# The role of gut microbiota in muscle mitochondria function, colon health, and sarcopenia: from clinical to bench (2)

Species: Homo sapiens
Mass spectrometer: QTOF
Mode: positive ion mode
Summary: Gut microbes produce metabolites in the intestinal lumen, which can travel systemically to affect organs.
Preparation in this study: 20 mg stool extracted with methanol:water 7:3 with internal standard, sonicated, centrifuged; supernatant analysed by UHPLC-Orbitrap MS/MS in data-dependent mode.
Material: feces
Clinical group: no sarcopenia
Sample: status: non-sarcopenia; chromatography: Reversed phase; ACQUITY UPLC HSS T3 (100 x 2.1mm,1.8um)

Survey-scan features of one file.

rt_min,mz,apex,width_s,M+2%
3.06,491.2,5.8e2,4,-
3.06,263.6,4.7e2,6,-
3.06,495.2,4.7e2,6,-
3.07,256.1,1.0e3,8,-
3.07,139.6,7.9e2,7,-
3.07,842.4,6.8e2,2,-
3.08,139.1,5.4e2,18,-
3.08,219.6,4.2e2,8,-
3.09,127.0,9.6e2,3,-
3.09,275.1,5.8e2,2,-
3.09,194.2,5.1e2,4,-
3.10,131.9,3.4e2,2,-
3.11,94.0,3.9e2,28,-
3.12,304.6,3.8e2,4,-
3.13,479.2,8.0e2,8,-
3.13,71.0,3.4e2,17,-
3.14,356.2,1.2e3,3,-
3.14,187.1,7.7e2,50,-
3.14,130.2,2.8e2,3,-
3.15,257.0,1.5e3,134,-
3.17,231.1,1.4e3,3,-
3.17,244.1,3.9e2,2,-
3.17,266.2,3.5e2,2,-
3.17,272.9,2.9e2,9,-
3.17,339.0,2.6e2,6,-
3.18,342.2,1.2e3,4,-
3.18,105.0,4.4e2,60,-
3.18,215.1,4.2e2,7,-
3.18,474.3,4.2e2,2,-
3.19,493.2,1.3e3,3,-
3.19,455.2,1.1e3,3,-
3.19,123.0,3.6e2,12,-
3.19,201.2,2.9e2,2,-
3.20,521.3,4.3e2,2,-
3.20,251.1,4.1e2,8,-
3.20,263.0,3.8e2,16,-
3.20,193.1,2.8e2,9,-
3.21,213.1,3.3e2,9,-
3.22,516.2,8.3e2,4,-
3.22,340.3,8.3e2,4,-
3.22,362.2,6.2e2,3,-
3.23,79.0,8.6e2,14,-
3.23,446.3,7.1e2,2,-
3.23,71.0,4.7e2,25,-
3.23,132.0,4.4e2,11,-
3.23,253.1,3.2e2,8,-
3.24,159.0,1.6e3,39,-
3.24,158.1,9.6e2,3,-
3.24,451.2,7.0e2,2,-
3.24,113.0,4.2e2,7,-
3.24,444.2,4.2e2,3,-
3.24,131.9,3.7e2,24,-
3.24,130.1,3.4e2,9,-
3.24,655.3,3.3e2,7,-
3.24,53.0,3.2e2,11,-
3.25,215.2,1.3e3,3,-
3.25,611.3,1.0e3,3,-
3.25,449.2,5.7e2,2,-
3.25,81.1,5.0e2,4,-
3.25,69.0,5.0e2,27,-
3.25,136.9,2.5e2,5,-
3.25,265.1,6.5e2,10,-
3.25,267.1,6.0e2,7,-
3.25,165.1,5.0e2,7,-
3.25,155.1,4.3e2,2,-
3.25,95.0,4.2e2,9,-
3.25,87.0,2.9e2,6,-
3.26,167.1,9.5e2,7,-
3.26,477.4,9.2e2,3,-
3.26,209.1,8.5e2,2,-
3.26,207.1,7.4e2,10,-
3.26,225.1,7.4e2,11,-
3.26,274.1,6.4e2,4,-
3.26,258.2,6.1e2,5,-
3.26,211.1,5.9e2,5,-
3.26,153.1,4.6e2,9,-
3.26,223.1,4.5e2,11,-
3.26,211.1,3.4e2,10,-
3.26,109.1,3.3e2,6,-
3.26,283.1,3.2e2,2,-
3.26,253.1,2.8e2,2,-
3.26,169.1,2.8e2,2,-
3.27,251.1,8.0e2,2,-
3.27,183.1,6.1e2,8,-
3.27,173.0,5.5e2,45,-
3.27,232.0,3.5e2,16,-
3.27,195.1,3.4e2,6,-
3.28,157.0,1.9e3,8,-
3.29,282.2,7.7e2,2,-
3.29,185.1,6.2e2,12,-
3.33,560.3,8.4e2,3,-
3.33,565.3,6.9e2,2,-
3.34,499.3,1.3e3,3,-
3.34,472.3,9.4e2,3,-
3.34,275.2,3.0e2,2,-
3.35,181.1,1.7e3,7,-
3.35,209.1,1.6e3,7,-
3.35,53.0,3.1e2,8,-
3.35,188.1,1.9e3,3,-
3.35,210.1,8.3e2,3,-
3.35,232.0,5.3e2,2,-
3.35,191.0,3.3e2,9,-
3.36,170.1,1.8e3,3,-
3.36,156.1,1.2e3,3,-
3.36,342.2,6.0e2,3,-
3.36,138.1,5.3e2,3,-
3.36,251.0,3.9e2,2,-
3.36,81.1,3.3e2,2,-
3.37,192.1,7.1e2,2,-
3.37,70.0,4.3e2,60,-
3.38,495.2,6.9e2,2,-
3.38,602.2,3.6e2,2,-
3.39,459.3,1.8e3,3,-
3.39,490.3,6.1e2,3,-
3.39,160.0,3.1e2,16,-
3.40,163.1,4.7e2,2,-
3.40,281.1,4.9e2,6,-
3.41,507.3,1.9e3,3,-
3.41,321.1,7.8e2,3,-
3.41,125.0,3.0e2,7,-
3.42,183.1,1.6e3,4,-
3.42,153.1,2.4e2,5,-
3.44,167.1,6.8e2,6,-
3.44,175.0,4.7e2,34,-
3.45,604.4,1.4e3,3,-
3.45,577.3,6.2e2,3,-
3.45,81.1,4.1e2,7,-
3.45,609.3,1.1e3,3,-
3.45,493.2,4.1e2,3,-
3.45,263.0,4.0e2,37,-
3.46,495.2,3.8e2,2,-
3.47,543.3,1.2e3,2,-
3.48,521.3,1.5e3,3,-
3.48,630.3,4.1e2,3,-
3.49,207.1,5.2e2,34,-
3.49,109.1,4.3e2,16,-
3.49,71.0,3.1e2,10,-
3.50,239.1,4.1e2,10,-
3.50,72.0,3.7e2,40,-
3.50,131.9,3.2e2,13,-
3.51,503.3,1.4e3,2,-
3.51,352.2,6.3e2,8,-
3.51,123.0,3.0e2,18,-
3.52,191.1,1.1e3,2,-
3.52,249.1,8.9e2,6,-
3.52,170.1,4.6e2,2,-
3.52,534.3,4.5e2,2,-
3.52,539.3,3.6e2,2,-
3.53,121.1,1.8e3,3,-
3.53,192.1,1.7e3,3,-
3.53,214.0,1.4e3,3,-
3.53,181.1,9.5e2,3,-
3.53,230.0,9.0e2,3,-
3.53,283.1,6.6e2,4,-
3.53,174.1,6.3e2,3,-
3.53,163.1,6.0e2,4,-
3.53,128.1,5.6e2,2,-
3.53,245.1,5.2e2,2,-
3.53,81.1,4.0e2,2,-
3.54,225.1,9.2e2,11,-
3.54,281.1,6.6e2,9,-
3.54,493.2,5.0e2,5,-
3.54,111.0,3.9e2,4,-
3.54,113.1,3.9e2,15,-
3.54,93.1,3.7e2,4,-
3.54,79.1,3.6e2,7,-
3.54,149.1,3.3e2,3,-
3.54,283.2,3.2e2,5,-
3.54,153.1,3.0e2,5,-
3.54,107.1,2.6e2,2,-
3.54,167.1,8.6e2,9,-
3.54,165.1,5.6e2,16,-
3.54,223.1,5.1e2,15,-
3.54,95.0,4.2e2,24,-
3.54,265.1,3.7e2,6,-
3.54,213.1,2.8e2,3,-
3.55,653.3,1.3e3,3,-
3.55,251.1,7.1e2,4,-
3.55,239.1,6.0e2,7,-
3.55,211.1,5.1e2,13,-
3.55,81.1,4.9e2,2,-
3.55,283.1,4.6e2,10,-
3.55,236.6,3.8e2,5,-
3.55,225.1,3.7e2,11,-
3.55,91.1,3.0e2,4,-
3.55,127.1,2.8e2,6,-
3.56,253.1,5.7e2,3,-
3.56,323.2,3.3e2,4,-
3.56,197.1,3.0e2,13,-
3.56,85.1,2.5e2,4,-
3.57,143.0,9.3e2,57,-
3.57,185.1,6.6e2,21,-
3.58,587.3,7.7e2,5,-
3.58,279.1,6.3e2,18,-
3.58,71.0,3.5e2,5,-
3.59,241.1,4.8e2,10,-
3.59,87.0,8.0e2,16,-
3.59,463.8,3.5e2,2,-
3.60,565.3,1.9e3,3,-
3.60,223.1,5.4e2,23,-
